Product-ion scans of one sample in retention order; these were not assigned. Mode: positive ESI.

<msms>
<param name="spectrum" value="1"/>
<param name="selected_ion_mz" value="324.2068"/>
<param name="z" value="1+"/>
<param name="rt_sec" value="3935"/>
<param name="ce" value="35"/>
<productMz>212.0508 268.1191</productMz>
<RelativeIntensity>3 100</RelativeIntensity>
</msms>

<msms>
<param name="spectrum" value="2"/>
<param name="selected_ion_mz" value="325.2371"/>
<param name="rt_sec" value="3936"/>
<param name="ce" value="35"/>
<productMz>135.0254 137.0782 205.1602 215.1820 233.2158 251.2054 267.1374 268.1533 269.2481 307.2567</productMz>
<RelativeIntensity>4 4 5 26 60 7 5 54 100 44</RelativeIntensity>
</msms>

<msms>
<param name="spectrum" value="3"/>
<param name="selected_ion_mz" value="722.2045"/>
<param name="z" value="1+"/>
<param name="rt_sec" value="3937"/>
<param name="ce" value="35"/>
<productMz>329.2825 480.5158 491.3196 506.3533 520.6122 536.6953 633.0911 659.4581 703.6883 704.6202</productMz>
<RelativeIntensity>50 63 53 50 94 69 77 100 81 77</RelativeIntensity>
</msms>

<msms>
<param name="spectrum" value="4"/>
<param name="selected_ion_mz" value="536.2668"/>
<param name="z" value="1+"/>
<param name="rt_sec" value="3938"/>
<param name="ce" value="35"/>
<productMz>354.3196 372.2760 390.2917 518.1721</productMz>
<RelativeIntensity>8 100 4 2</RelativeIntensity>
</msms>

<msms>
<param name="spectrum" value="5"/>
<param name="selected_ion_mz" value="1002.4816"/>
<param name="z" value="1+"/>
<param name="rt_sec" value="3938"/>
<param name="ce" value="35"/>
<productMz>676.3583 693.3544 694.3834 822.5690 823.4142 840.6263 841.3557 856.2948 928.4832 985.3027</productMz>
<RelativeIntensity>3 13 51 4 15 36 100 11 4 7</RelativeIntensity>
</msms>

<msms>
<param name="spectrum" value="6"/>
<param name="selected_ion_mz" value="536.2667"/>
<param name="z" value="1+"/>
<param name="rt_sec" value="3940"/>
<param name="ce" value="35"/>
<productMz>354.3209 372.2554 390.3098 518.2956</productMz>
<RelativeIntensity>8 100 4 3</RelativeIntensity>
</msms>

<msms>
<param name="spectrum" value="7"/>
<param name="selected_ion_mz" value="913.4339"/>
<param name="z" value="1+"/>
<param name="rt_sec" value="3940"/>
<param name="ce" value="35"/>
<productMz>630.4288 662.4223 716.3760 733.2233 751.2993 775.4493 859.3657 877.3697 895.4617</productMz>
<RelativeIntensity>5 14 2 8 100 3 4 5 3</RelativeIntensity>
</msms>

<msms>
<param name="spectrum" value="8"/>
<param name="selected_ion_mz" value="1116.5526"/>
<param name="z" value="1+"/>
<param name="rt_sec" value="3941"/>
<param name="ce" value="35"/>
<productMz>671.3043 703.4073 791.8316 792.4500 834.4309 900.4464 918.4218 936.3595 954.2682 1080.4233</productMz>
<RelativeIntensity>5 7 3 62 3 4 8 4 100 5</RelativeIntensity>
</msms>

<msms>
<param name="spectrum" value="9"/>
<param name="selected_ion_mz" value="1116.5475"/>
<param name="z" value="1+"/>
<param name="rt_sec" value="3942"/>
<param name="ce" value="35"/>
<productMz>703.3939 774.4768 792.3236 816.4468 900.4202 918.3326 936.3593 954.3740 1062.4597 1080.5026</productMz>
<RelativeIntensity>7 4 68 3 5 9 3 100 3 9</RelativeIntensity>
</msms>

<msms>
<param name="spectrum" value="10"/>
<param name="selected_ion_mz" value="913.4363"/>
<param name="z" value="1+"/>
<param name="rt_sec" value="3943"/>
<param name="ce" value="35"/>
<productMz>630.3644 662.3931 733.3020 751.2987 841.4346 859.4642 877.5787 895.4103</productMz>
<RelativeIntensity>6 9 10 100 2 3 5 2</RelativeIntensity>
</msms>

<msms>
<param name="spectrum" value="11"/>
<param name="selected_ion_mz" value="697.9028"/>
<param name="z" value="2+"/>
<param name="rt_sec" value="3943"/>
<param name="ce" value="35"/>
<productMz>535.3499 565.1297 593.2680 641.1763 683.9772 802.3813 860.4185 1069.7004 1127.6262 1281.6246</productMz>
<RelativeIntensity>100 26 62 43 31 68 95 19 74 39</RelativeIntensity>
</msms>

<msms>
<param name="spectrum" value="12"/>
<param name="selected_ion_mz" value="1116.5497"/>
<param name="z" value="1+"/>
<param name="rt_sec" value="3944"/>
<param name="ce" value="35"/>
<productMz>671.3027 703.4975 792.3824 816.4277 834.4446 900.3881 918.4421 936.4070 954.3451 1080.4155</productMz>
<RelativeIntensity>3 7 70 5 3 5 9 3 100 4</RelativeIntensity>
</msms>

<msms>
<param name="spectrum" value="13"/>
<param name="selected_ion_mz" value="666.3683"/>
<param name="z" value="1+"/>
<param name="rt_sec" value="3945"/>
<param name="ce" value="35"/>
<productMz>434.2435 453.5332 465.1073 473.5375 481.4499 485.4219 584.7748 630.3109 631.0103 648.2388</productMz>
<RelativeIntensity>33 50 35 25 29 22 39 25 31 100</RelativeIntensity>
</msms>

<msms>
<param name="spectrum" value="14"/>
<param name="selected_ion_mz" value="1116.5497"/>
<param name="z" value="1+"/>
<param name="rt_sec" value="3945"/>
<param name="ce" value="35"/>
<productMz>672.4102 704.4871 792.5495 793.4788 835.3983 901.5391 919.5348 954.8298 955.4415 1081.5580</productMz>
<RelativeIntensity>6 12 34 82 5 5 8 59 100 9</RelativeIntensity>
</msms>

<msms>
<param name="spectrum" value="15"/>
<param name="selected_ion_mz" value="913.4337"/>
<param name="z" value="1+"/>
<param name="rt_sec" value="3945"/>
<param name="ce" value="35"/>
<productMz>630.3316 662.3746 733.4509 751.3314 859.4041 877.4215 895.2401</productMz>
<RelativeIntensity>4 11 11 100 7 6 3</RelativeIntensity>
</msms>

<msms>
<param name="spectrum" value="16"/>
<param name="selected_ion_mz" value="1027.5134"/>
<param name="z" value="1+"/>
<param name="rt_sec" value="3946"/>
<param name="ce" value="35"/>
<productMz>590.4603 661.4378 736.4058 778.4305 790.3125 847.3771 865.3324 898.3757 952.3580 1009.4512</productMz>
<RelativeIntensity>21 4 80 5 6 9 100 50 5 4</RelativeIntensity>
</msms>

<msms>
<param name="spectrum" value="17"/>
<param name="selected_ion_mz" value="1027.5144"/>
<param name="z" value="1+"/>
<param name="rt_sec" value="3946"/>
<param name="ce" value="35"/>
<productMz>558.4511 590.3221 661.3258 736.3234 778.4685 790.3840 847.4266 865.3209 898.4141 952.5586</productMz>
<RelativeIntensity>2 21 3 76 5 4 7 100 53 8</RelativeIntensity>
</msms>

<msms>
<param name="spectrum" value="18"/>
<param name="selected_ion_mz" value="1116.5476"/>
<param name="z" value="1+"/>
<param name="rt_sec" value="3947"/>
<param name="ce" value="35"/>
<productMz>672.5786 704.4437 775.3810 792.2826 793.4470 901.3976 919.3579 954.3182 955.3101 1081.5339</productMz>
<RelativeIntensity>4 7 4 12 57 6 7 13 100 5</RelativeIntensity>
</msms>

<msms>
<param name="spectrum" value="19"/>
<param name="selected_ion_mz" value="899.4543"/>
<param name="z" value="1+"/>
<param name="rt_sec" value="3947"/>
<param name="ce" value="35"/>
<productMz>616.4585 648.4705 702.3953 719.3921 737.3243 761.4780 827.3619 845.6237 863.3249 881.4312</productMz>
<RelativeIntensity>9 21 2 10 100 3 2 2 7 3</RelativeIntensity>
</msms>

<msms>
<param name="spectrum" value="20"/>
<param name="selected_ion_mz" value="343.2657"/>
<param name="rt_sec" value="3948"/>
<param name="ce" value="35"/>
<productMz>254.2798 307.1800 325.2613</productMz>
<RelativeIntensity>3 3 100</RelativeIntensity>
</msms>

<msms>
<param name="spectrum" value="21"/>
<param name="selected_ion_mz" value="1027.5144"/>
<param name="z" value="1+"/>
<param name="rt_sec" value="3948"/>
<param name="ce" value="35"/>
<productMz>590.4186 591.4667 736.2374 737.4040 791.4039 848.3451 865.3154 866.4373 898.2935 899.3888</productMz>
<RelativeIntensity>7 25 16 85 4 7 18 100 7 45</RelativeIntensity>
</msms>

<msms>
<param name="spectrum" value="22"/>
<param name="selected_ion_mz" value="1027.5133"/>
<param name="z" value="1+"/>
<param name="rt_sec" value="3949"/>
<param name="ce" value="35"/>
<productMz>558.4264 590.3622 736.2994 752.3837 778.3228 790.4185 847.3848 865.3491 898.3196 952.5012</productMz>
<RelativeIntensity>3 23 79 3 5 4 15 100 52 3</RelativeIntensity>
</msms>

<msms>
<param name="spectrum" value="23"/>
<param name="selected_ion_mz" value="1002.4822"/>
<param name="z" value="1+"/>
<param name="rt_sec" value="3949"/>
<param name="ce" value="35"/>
<productMz>590.2604 675.4944 693.3339 711.3211 765.5481 822.2950 840.4358 855.3817 984.4266</productMz>
<RelativeIntensity>4 5 40 3 2 13 100 6 5</RelativeIntensity>
</msms>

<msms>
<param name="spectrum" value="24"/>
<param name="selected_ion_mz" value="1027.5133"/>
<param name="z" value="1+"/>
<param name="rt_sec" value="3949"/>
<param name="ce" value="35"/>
<productMz>590.5107 591.4847 736.4123 737.4329 791.4032 848.5480 865.4216 866.4226 898.8011 899.5182</productMz>
<RelativeIntensity>10 13 26 61 4 7 24 100 20 38</RelativeIntensity>
</msms>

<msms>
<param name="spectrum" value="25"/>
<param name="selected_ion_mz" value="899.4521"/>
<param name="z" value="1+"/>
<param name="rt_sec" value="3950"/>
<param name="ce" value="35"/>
<productMz>616.4048 630.4539 648.3173 719.4279 737.3265 761.4015 845.4290 863.4240 881.3689</productMz>
<RelativeIntensity>13 2 17 11 100 4 4 5 3</RelativeIntensity>
</msms>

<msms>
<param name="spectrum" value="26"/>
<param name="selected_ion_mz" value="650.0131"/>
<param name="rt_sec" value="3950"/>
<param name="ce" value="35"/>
<productMz>271.1965 331.2667 517.0773 583.9460 601.8549 614.7700 621.2750 631.1746 632.3651 633.3344</productMz>
<RelativeIntensity>35 34 34 41 53 37 39 100 72 32</RelativeIntensity>
</msms>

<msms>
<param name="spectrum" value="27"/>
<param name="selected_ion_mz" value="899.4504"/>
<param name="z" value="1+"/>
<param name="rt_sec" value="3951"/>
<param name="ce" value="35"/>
<productMz>616.4249 648.4791 719.4333 737.4475 761.5272 779.4052 844.8422 845.5263 863.3326 881.5194</productMz>
<RelativeIntensity>9 18 11 100 4 2 3 5 5 3</RelativeIntensity>
</msms>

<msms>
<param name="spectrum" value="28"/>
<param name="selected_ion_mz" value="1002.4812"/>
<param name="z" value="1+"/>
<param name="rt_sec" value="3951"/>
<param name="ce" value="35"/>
<productMz>675.4376 693.3403 711.2795 765.4675 803.9066 822.4354 839.7195 840.3370 855.2567 984.4148</productMz>
<RelativeIntensity>9 51 3 3 3 19 9 100 11 6</RelativeIntensity>
</msms>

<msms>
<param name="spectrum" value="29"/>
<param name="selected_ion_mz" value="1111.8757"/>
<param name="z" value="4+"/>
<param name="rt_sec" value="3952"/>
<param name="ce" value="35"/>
<productMz>639.4589 648.5448 704.9834 859.5433 1012.8766 1067.9037 1295.6227 1517.9081 1518.6152 1575.2700</productMz>
<RelativeIntensity>6 20 27 6 18 6 6 13 100 21</RelativeIntensity>
</msms>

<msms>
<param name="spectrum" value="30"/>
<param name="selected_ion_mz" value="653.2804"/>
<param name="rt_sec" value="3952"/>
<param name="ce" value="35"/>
<productMz>271.0710 272.0805 273.1360 481.8445 519.2134 519.9836 521.0801 567.0938 617.2527 635.1813</productMz>
<RelativeIntensity>96 91 78 9 15 20 100 19 17 64</RelativeIntensity>
</msms>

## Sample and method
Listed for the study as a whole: Petroselinum crispum, blank sample
Mass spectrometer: LTQ-FT (Thermo Fisher Scientific)
Sample: cultivar: Paramount; treatment: greenhouse grown; tissue: shoot
Title: LC-MS analysis of parsley
Accession: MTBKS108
